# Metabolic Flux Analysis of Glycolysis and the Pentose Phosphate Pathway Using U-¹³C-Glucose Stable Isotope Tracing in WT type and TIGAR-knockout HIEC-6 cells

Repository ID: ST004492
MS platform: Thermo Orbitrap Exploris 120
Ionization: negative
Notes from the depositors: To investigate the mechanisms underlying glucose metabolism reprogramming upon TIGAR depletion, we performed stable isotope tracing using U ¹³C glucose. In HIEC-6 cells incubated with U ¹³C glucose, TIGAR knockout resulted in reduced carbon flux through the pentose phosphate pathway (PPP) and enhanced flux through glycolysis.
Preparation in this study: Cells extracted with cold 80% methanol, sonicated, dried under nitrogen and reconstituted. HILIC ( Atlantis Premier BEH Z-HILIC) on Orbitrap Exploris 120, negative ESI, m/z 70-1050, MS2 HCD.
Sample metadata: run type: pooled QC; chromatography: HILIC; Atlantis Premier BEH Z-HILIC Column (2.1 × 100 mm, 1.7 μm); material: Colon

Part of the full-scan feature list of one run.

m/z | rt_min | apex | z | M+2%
143.9156 | 7.13 | 1.1e5 | - | -
643.0879 | 7.13 | 3.0e4 | - | -
276.9316 | 7.14 | 6.5e4 | - | -
236.8876 | 7.14 | 4.3e4 | - | -
238.0721 | 7.14 | 3.2e4 | - | -
646.8441 | 7.14 | 3.1e4 | - | -
127.0149 | 7.14 | 3.0e4 | - | -
160.9115 | 7.14 | 3.0e4 | - | -
389.8769 | 7.14 | 3.0e4 | - | -
273.8905 | 7.14 | 2.9e4 | - | -
250.9760 | 7.14 | 3.8e4 | - | -
296.8355 | 7.15 | 4.2e4 | - | -
336.8128 | 7.15 | 3.6e4 | - | -
566.8371 | 7.15 | 2.9e4 | - | -
606.9081 | 7.15 | 2.9e4 | - | -
269.1395 | 7.15 | 3.7e4 | - | -
451.9201 | 7.15 | 3.1e4 | - | -
333.7925 | 7.16 | 8.3e4 | - | -
136.8920 | 7.16 | 3.6e5 | - | -
99.9257 | 7.16 | 2.5e5 | - | -
92.9280 | 7.17 | 3.6e4 | - | -
464.8607 | 7.17 | 3.5e4 | - | -
314.8725 | 7.17 | 3.0e4 | - | -
203.0741 | 7.17 | 3.0e4 | - | -
154.9474 | 7.17 | 3.6e5 | - | -
177.9031 | 7.17 | 3.3e5 | - | -
194.9002 | 7.17 | 1.8e5 | - | -
199.8510 | 7.17 | 1.7e5 | - | -
118.9183 | 7.17 | 6.8e4 | - | -
293.1800 | 7.17 | 3.8e4 | - | -
119.9329 | 7.18 | 3.1e4 | - | -
173.9575 | 7.18 | 4.1e4 | - | -
99.9257 | 7.19 | 2.8e5 | - | -
131.9727 | 7.19 | 3.1e4 | - | -
187.8849 | 7.19 | 3.0e4 | - | -
112.0153 | 7.19 | 2.8e4 | - | -
158.9391 | 7.19 | 4.3e5 | - | -
400.9772 | 7.19 | 4.0e4 | - | -
213.1497 | 7.19 | 3.1e4 | - | -
212.9279 | 7.19 | 2.9e4 | - | -
266.0895 | 7.19 | 3.5e4 | - | -
341.7958 | 7.19 | 3.2e4 | - | -
297.2436 | 7.19 | 3.0e4 | - | -
92.0254 | 7.19 | 2.8e4 | - | -
492.8303 | 7.20 | 3.4e4 | - | -
297.8290 | 7.20 | 3.0e4 | - | -
194.9004 | 7.21 | 1.9e5 | - | -
283.9225 | 7.21 | 7.6e4 | - | -
236.9800 | 7.21 | 3.2e4 | - | -
238.9495 | 7.21 | 3.0e4 | - | -
256.8201 | 7.21 | 3.0e4 | - | -
146.0346 | 7.21 | 3.7e4 | - | -
451.9284 | 7.21 | 3.2e4 | - | -
76.9700 | 7.22 | 5.6e4 | - | -
234.8678 | 7.22 | 3.2e4 | - | -
647.8419 | 7.22 | 3.0e4 | - | -
465.8587 | 7.22 | 4.4e4 | - | -
352.8578 | 7.22 | 3.4e4 | - | -
382.0137 | 7.22 | 3.1e4 | - | -
175.9087 | 7.22 | 3.0e4 | - | -
305.0231 | 7.23 | 4.1e4 | - | -
116.9725 | 7.23 | 1.9e5 | - | -
93.0094 | 7.23 | 2.8e4 | - | -
219.9559 | 7.24 | 4.2e4 | - | -
273.8906 | 7.24 | 3.1e4 | - | -
489.8952 | 7.24 | 3.0e4 | - | -
158.9391 | 7.25 | 4.1e5 | - | -
154.9474 | 7.25 | 3.4e5 | - | -
92.9280 | 7.25 | 3.0e4 | - | -
563.8432 | 7.25 | 3.2e4 | - | -
318.8873 | 7.25 | 3.1e4 | - | -
99.9257 | 7.26 | 2.9e5 | - | -
141.9238 | 7.26 | 6.6e4 | - | -
404.9039 | 7.26 | 2.8e4 | - | -
646.8444 | 7.26 | 2.8e4 | - | -
194.9003 | 7.26 | 1.8e5 | - | -
293.9323 | 7.26 | 3.3e4 | - | -
114.0561 | 7.26 | 2.8e4 | - | -
191.9839 | 7.27 | 3.5e5 | - | -
194.9010 | 7.27 | 1.2e5 | - | -
118.9328 | 7.27 | 1.2e5 | - | -
334.8832 | 7.27 | 6.1e4 | - | -
76.9700 | 7.27 | 6.0e4 | - | -
316.7791 | 7.27 | 4.5e4 | - | -
271.8883 | 7.27 | 2.8e4 | - | -
534.9292 | 7.27 | 4.0e4 | - | -
285.9194 | 7.28 | 3.5e4 | - | -
134.8971 | 7.28 | 4.3e4 | - | -
411.9176 | 7.28 | 3.4e4 | - | -
118.9269 | 7.28 | 4.0e5 | - | -
211.9292 | 7.28 | 2.1e5 | - | -
352.8575 | 7.28 | 2.9e4 | - | -
154.9474 | 7.29 | 3.7e5 | - | -
196.9043 | 7.29 | 3.1e5 | - | -
552.8852 | 7.30 | 4.0e4 | - | -
134.8962 | 7.30 | 2.8e4 | - | -
158.9391 | 7.30 | 4.3e5 | - | -
212.9272 | 7.30 | 3.6e4 | - | -
646.8443 | 7.30 | 3.1e4 | - | -
167.9294 | 7.30 | 2.8e4 | - | -
172.9579 | 7.31 | 2.5e5 | - | -
117.9324 | 7.31 | 3.0e4 | - | -
133.0268 | 7.31 | 2.7e4 | - | -
233.8671 | 7.32 | 2.4e5 | - | -
576.9399 | 7.32 | 4.2e4 | - | -
293.8367 | 7.32 | 3.9e4 | - | -
219.1755 | 7.32 | 3.1e4 | - | -
297.8288 | 7.32 | 2.9e4 | - | -
158.9391 | 7.32 | 3.9e5 | - | -
194.9117 | 7.32 | 1.7e5 | - | -
194.9005 | 7.32 | 1.7e5 | - | -
318.8875 | 7.32 | 3.3e4 | - | -
112.0153 | 7.33 | 2.9e4 | - | -
194.9092 | 7.33 | 2.7e5 | - | -
315.8704 | 7.33 | 3.6e4 | - | -
256.8464 | 7.33 | 3.0e4 | - | -
171.1027 | 7.33 | 2.9e4 | - | -
99.9257 | 7.34 | 2.8e5 | - | -
397.8733 | 7.34 | 6.2e4 | - | -
154.9474 | 7.36 | 3.3e5 | - | -
200.9317 | 7.36 | 3.1e4 | - | -
209.1547 | 7.36 | 1.7e5 | - | -
265.0749 | 7.37 | 3.3e4 | - | -
160.9355 | 7.37 | 2.9e4 | - | -
100.9461 | 7.37 | 3.1e4 | - | -
254.2206 | 7.37 | 2.9e4 | - | -
309.1745 | 7.37 | 3.8e4 | - | -
485.0689 | 7.37 | 3.0e4 | - | -
123.9021 | 7.38 | 3.2e4 | - | -
382.8437 | 7.38 | 2.8e4 | - | -
269.2123 | 7.38 | 2.8e4 | - | -
273.8898 | 7.38 | 2.9e4 | - | -
92.9280 | 7.38 | 2.7e4 | - | -
212.0750 | 7.39 | 2.0e5 | - | -
177.8953 | 7.39 | 1.4e5 | - | -
76.9700 | 7.39 | 5.8e4 | - | -
315.8704 | 7.39 | 4.2e4 | - | -
211.8199 | 7.39 | 2.9e4 | - | -
194.9011 | 7.40 | 1.5e5 | - | -
197.8564 | 7.40 | 2.8e4 | - | -
372.8084 | 7.40 | 8.5e4 | - | -
194.9092 | 7.41 | 3.3e5 | - | -
466.8563 | 7.41 | 4.1e4 | - | -
293.1799 | 7.41 | 3.9e4 | - | -
159.8940 | 7.41 | 9.5e4 | - | -
354.7978 | 7.41 | 5.0e4 | - | -
134.8973 | 7.41 | 4.2e4 | - | -
156.8948 | 7.42 | 1.0e5 | - | -
259.8191 | 7.42 | 6.7e4 | - | -
400.7628 | 7.42 | 5.3e4 | - | -
449.8697 | 7.42 | 3.1e4 | - | -
118.0160 | 7.42 | 3.0e4 | - | -
239.8714 | 7.42 | 2.2e5 | - | -
341.7958 | 7.42 | 6.4e4 | - | -
409.8293 | 7.42 | 6.0e4 | - | -
364.8326 | 7.42 | 4.6e4 | - | -
335.8812 | 7.42 | 3.9e4 | - | -
297.8290 | 7.42 | 2.7e4 | - | -
238.8701 | 7.43 | 4.3e5 | - | -
237.8712 | 7.43 | 4.2e5 | - | -
219.9422 | 7.43 | 5.5e4 | - | -
397.7630 | 7.43 | 4.4e4 | - | -
491.8325 | 7.43 | 3.3e4 | - | -
444.8706 | 7.43 | 2.9e4 | - | -
314.8725 | 7.43 | 2.8e4 | - | -
342.7982 | 7.43 | 1.4e5 | - | -
254.8097 | 7.43 | 6.1e4 | - | -
76.9700 | 7.43 | 5.3e4 | - | -
261.8191 | 7.43 | 4.2e4 | - | -
533.9316 | 7.43 | 3.3e4 | - | -
373.8083 | 7.43 | 3.2e4 | - | -
494.9364 | 7.43 | 3.0e4 | - | -
236.8705 | 7.44 | 2.4e5 | - | -
256.8201 | 7.44 | 6.7e4 | - | -
450.8692 | 7.44 | 5.4e4 | - | -
146.0248 | 7.44 | 2.8e4 | - | -
131.9727 | 7.44 | 2.8e4 | - | -
99.9257 | 7.44 | 2.8e5 | - | -
339.7963 | 7.44 | 1.6e5 | - | -
353.2003 | 7.44 | 3.5e4 | - | -
234.8722 | 7.45 | 3.7e5 | - | -
191.9839 | 7.45 | 3.4e5 | - | -
340.7960 | 7.45 | 3.3e5 | - | -
242.8728 | 7.45 | 2.6e5 | - | -
337.7965 | 7.45 | 2.3e5 | - | -
262.8187 | 7.45 | 1.1e5 | - | -
361.8327 | 7.45 | 4.0e4 | - | -
318.8675 | 7.45 | 4.5e4 | - | -
311.1688 | 7.45 | 3.3e4 | - | -
399.7628 | 7.45 | 3.1e4 | - | -
235.8717 | 7.45 | 2.8e4 | - | -
156.8948 | 7.46 | 1.1e5 | - | -
310.8468 | 7.46 | 3.3e4 | - | -
412.9154 | 7.46 | 2.8e4 | - | -
162.8934 | 7.46 | 1.8e5 | - | -
332.7947 | 7.46 | 5.0e4 | - | -
398.7621 | 7.46 | 4.5e4 | - | -
338.7953 | 7.47 | 2.7e5 | - | -
160.8927 | 7.47 | 1.3e5 | - | -
161.8940 | 7.47 | 7.4e4 | - | -
264.8208 | 7.47 | 4.2e4 | - | -
134.8971 | 7.47 | 3.6e4 | - | -
492.8303 | 7.47 | 3.3e4 | - | -
334.7975 | 7.47 | 2.0e5 | - | -
159.8940 | 7.47 | 1.1e5 | - | -
76.9700 | 7.47 | 5.3e4 | - | -
258.8184 | 7.47 | 4.4e4 | - | -
241.8703 | 7.47 | 4.0e4 | - | -
448.8686 | 7.47 | 3.5e4 | - | -
394.7641 | 7.47 | 3.2e4 | - | -
362.8317 | 7.47 | 3.2e4 | - | -
358.8338 | 7.47 | 3.2e4 | - | -
194.9130 | 7.47 | 1.4e5 | - | -
158.8931 | 7.47 | 6.6e4 | - | -
194.9166 | 7.47 | 3.0e4 | - | -
336.7957 | 7.48 | 1.5e5 | - | -
447.8697 | 7.48 | 4.0e4 | - | -
411.8249 | 7.48 | 2.9e4 | - | -
99.9257 | 7.48 | 2.7e5 | - | -
202.0263 | 7.48 | 3.2e4 | - | -
335.7974 | 7.49 | 4.5e4 | - | -
328.9843 | 7.49 | 3.8e4 | - | -
274.8261 | 7.49 | 2.9e4 | - | -
260.8180 | 7.49 | 8.3e4 | - | -
350.9439 | 7.49 | 3.3e4 | - | -
190.8750 | 7.49 | 2.8e4 | - | -
426.9631 | 7.50 | 3.7e4 | - | -
404.9041 | 7.50 | 4.0e4 | - | -
388.8790 | 7.50 | 3.4e4 | - | -
387.0263 | 7.50 | 2.8e4 | - | -
154.9474 | 7.51 | 3.4e5 | - | -
164.8955 | 7.51 | 8.7e4 | - | -
336.8783 | 7.51 | 7.0e4 | - | -
195.9103 | 7.51 | 6.5e4 | - | -
134.8972 | 7.51 | 3.6e4 | - | -
360.8320 | 7.51 | 3.0e4 | - | -
167.9294 | 7.51 | 2.8e4 | - | -
112.0517 | 7.51 | 2.1e5 | - | -
194.9002 | 7.51 | 1.5e5 | - | -
193.0871 | 7.51 | 4.0e4 | - | -
451.9201 | 7.51 | 3.2e4 | - | -
142.0510 | 7.51 | 2.9e4 | - | -
216.8469 | 7.51 | 2.8e4 | - | -
162.8934 | 7.51 | 1.8e5 | - | -
236.9799 | 7.51 | 3.3e4 | - | -
99.9257 | 7.52 | 2.6e5 | - | -
159.8940 | 7.52 | 1.0e5 | - | -
382.0137 | 7.52 | 3.7e4 | - | -
469.8845 | 7.52 | 3.6e4 | - | -
563.8429 | 7.53 | 3.1e4 | - | -
277.1445 | 7.53 | 2.8e4 | - | -
191.9839 | 7.53 | 3.2e5 | - | -
76.9700 | 7.53 | 5.4e4 | - | -
242.9854 | 7.54 | 3.0e4 | - | -
325.1843 | 7.55 | 3.8e4 | - | -
161.0217 | 7.55 | 3.0e4 | - | -
296.8997 | 7.55 | 3.0e4 | - | -
568.8673 | 7.56 | 3.1e4 | - | -
343.7980 | 7.56 | 3.1e4 | - | -
314.8725 | 7.56 | 3.1e4 | - | -
221.0307 | 7.56 | 2.7e4 | - | -
203.0231 | 7.56 | 3.7e4 | - | -
212.0750 | 7.57 | 1.9e5 | - | -
162.9579 | 7.57 | 4.0e4 | - | -
167.9294 | 7.57 | 3.0e4 | - | -
159.8940 | 7.58 | 7.7e4 | - | -
194.9151 | 7.58 | 5.3e4 | - | -
76.9699 | 7.58 | 5.3e4 | - | -
131.9727 | 7.58 | 2.8e4 | - | -
99.9257 | 7.59 | 2.6e5 | - | -
239.8358 | 7.59 | 3.6e4 | - | -
190.8749 | 7.59 | 3.8e4 | - | -
121.0156 | 7.59 | 3.1e4 | - | -
411.9176 | 7.60 | 3.4e4 | - | -
99.9257 | 7.60 | 2.7e5 | - | -
194.9006 | 7.60 | 1.7e5 | - | -
112.9225 | 7.60 | 3.9e4 | - | -
452.9261 | 7.61 | 4.1e4 | - | -
309.1725 | 7.61 | 4.0e4 | - | -
396.8756 | 7.61 | 3.3e4 | - | -
400.9772 | 7.61 | 3.4e4 | - | -
339.1998 | 7.62 | 2.8e4 | - | -
76.9700 | 7.62 | 4.8e4 | - | -
234.8679 | 7.62 | 3.1e4 | - | -
465.8587 | 7.62 | 2.8e4 | - | -
159.8940 | 7.63 | 7.4e4 | - | -
177.9579 | 7.63 | 2.8e4 | - | -
196.9044 | 7.63 | 2.5e5 | - | -
141.9238 | 7.63 | 7.2e4 | - | -
552.8853 | 7.63 | 2.8e4 | - | -
375.9254 | 7.64 | 2.8e4 | - | -
76.9699 | 7.65 | 4.9e4 | - | -
219.8523 | 7.65 | 2.9e4 | - | -
195.9102 | 7.65 | 4.6e4 | - | -
273.8905 | 7.65 | 3.3e4 | - | -
683.1016 | 7.66 | 2.8e4 | - | -
76.9699 | 7.66 | 5.5e4 | - | -
337.8782 | 7.66 | 2.8e4 | - | -
569.8647 | 7.67 | 3.6e4 | - | -
177.9031 | 7.67 | 2.9e5 | - | -
135.8948 | 7.67 | 2.1e5 | - | -
238.8357 | 7.67 | 1.2e5 | - | -
293.1799 | 7.67 | 3.4e4 | - | -
112.0153 | 7.67 | 3.3e4 | - | -
318.9799 | 7.67 | 3.2e4 | - | -
270.9426 | 7.67 | 2.9e4 | - | -
411.8254 | 7.67 | 2.8e4 | - | -
494.9186 | 7.68 | 3.7e4 | - | -
96.9601 | 7.68 | 3.0e4 | - | -
167.9295 | 7.68 | 2.9e4 | - | -
75.0088 | 7.69 | 4.3e4 | - | -
309.1742 | 7.69 | 3.7e4 | - | -
318.8878 | 7.69 | 2.9e4 | - | -
162.8934 | 7.69 | 1.0e5 | - | -
195.9103 | 7.69 | 5.5e4 | - | -
232.8693 | 7.70 | 1.2e5 | - | -
188.8796 | 7.70 | 7.3e4 | - | -
99.9257 | 7.70 | 2.6e5 | - | -
159.8940 | 7.70 | 5.4e4 | - | -
347.8767 | 7.70 | 2.8e4 | - | -
209.1547 | 7.71 | 1.7e5 | - | -
194.9003 | 7.71 | 1.4e5 | - | -
134.8971 | 7.71 | 3.5e4 | - | -
262.9552 | 7.71 | 2.7e4 | - | -
133.0269 | 7.71 | 3.2e4 | - | -
120.0316 | 7.72 | 1.6e5 | - | -
76.9700 | 7.72 | 5.6e4 | - | -
374.9274 | 7.72 | 2.7e4 | - | -
273.8904 | 7.72 | 2.9e4 | - | -
196.9044 | 7.73 | 2.4e5 | - | -
563.8435 | 7.73 | 2.9e4 | - | -
154.9474 | 7.73 | 3.2e5 | - | -
497.9567 | 7.74 | 3.3e4 | - | -
297.8288 | 7.74 | 3.0e4 | - | -
261.8193 | 7.74 | 2.7e4 | - | -
236.8415 | 7.75 | 3.0e4 | - | -
159.8940 | 7.75 | 6.4e4 | - | -
448.8688 | 7.75 | 3.0e4 | - | -
203.0741 | 7.76 | 2.9e4 | - | -
191.9839 | 7.76 | 2.7e5 | - | -
99.9257 | 7.76 | 2.7e5 | - | -
73.0295 | 7.76 | 1.8e5 | - | -
195.9103 | 7.77 | 3.9e4 | - | -
265.0749 | 7.77 | 3.3e4 | - | -
154.9474 | 7.78 | 3.0e5 | - | -
177.9031 | 7.78 | 2.5e5 | - | -
134.8972 | 7.79 | 4.0e4 | - | -
101.0608 | 7.79 | 2.2e5 | - | -
393.1010 | 7.79 | 3.0e4 | - | -
375.9255 | 7.79 | 3.0e4 | - | -
534.9290 | 7.79 | 3.0e4 | - | -
118.9269 | 7.80 | 3.7e5 | - | -
194.9091 | 7.80 | 3.6e5 | 1 | -
154.9473 | 7.80 | 3.1e5 | - | -
191.9839 | 7.81 | 2.7e5 | - | -
219.9559 | 7.81 | 3.4e4 | - | -
194.9008 | 7.81 | 1.3e5 | - | -
76.9699 | 7.81 | 4.9e4 | - | -
134.8970 | 7.82 | 3.7e4 | - | -
73.0295 | 7.82 | 2.0e5 | - | -
261.2224 | 7.82 | 3.3e4 | - | -
167.1441 | 7.82 | 2.8e4 | - | -
293.1801 | 7.82 | 2.8e4 | - | -
171.1027 | 7.83 | 3.2e4 | - | -
282.9246 | 7.83 | 3.1e4 | - | -
213.1497 | 7.84 | 2.9e4 | - | -
172.9579 | 7.84 | 2.5e5 | - | -
194.9001 | 7.84 | 1.4e5 | - | -
118.9695 | 7.84 | 8.4e4 | - | -
167.9295 | 7.84 | 2.9e4 | - | -
211.9292 | 7.84 | 2.1e5 | - | -
136.8930 | 7.84 | 3.4e4 | - | -
491.8324 | 7.84 | 3.1e4 | - | -
465.8587 | 7.84 | 3.0e4 | - | -
293.8366 | 7.84 | 2.9e4 | - | -
154.9474 | 7.85 | 3.2e5 | - | -
194.9093 | 7.85 | 3.1e5 | - | -
234.8646 | 7.85 | 4.9e4 | - | -
212.0750 | 7.86 | 1.9e5 | - | -
134.8971 | 7.86 | 3.5e4 | - | -
212.9267 | 7.86 | 4.3e4 | - | -
213.0785 | 7.87 | 3.1e4 | - | -
369.9182 | 7.87 | 2.8e4 | - | -
76.9700 | 7.88 | 5.4e4 | - | -
267.2330 | 7.88 | 3.5e4 | - | -
564.8411 | 7.90 | 3.1e4 | - | -
412.9154 | 7.90 | 2.8e4 | - | -
177.9579 | 7.91 | 2.9e4 | - | -
309.1745 | 7.91 | 4.0e4 | - | -
353.2003 | 7.91 | 3.3e4 | - | -
134.8971 | 7.91 | 3.1e4 | - | -
297.2437 | 7.92 | 3.5e4 | - | -
374.9276 | 7.92 | 3.2e4 | - | -
292.8916 | 7.92 | 2.8e4 | - | -
234.8679 | 7.92 | 3.0e4 | - | -
114.9343 | 7.93 | 4.5e5 | - | -
76.9699 | 7.93 | 4.9e4 | - | -
96.0203 | 7.93 | 3.9e4 | - | -
451.9204 | 7.93 | 3.1e4 | - | -
101.0608 | 7.93 | 2.2e5 | - | -
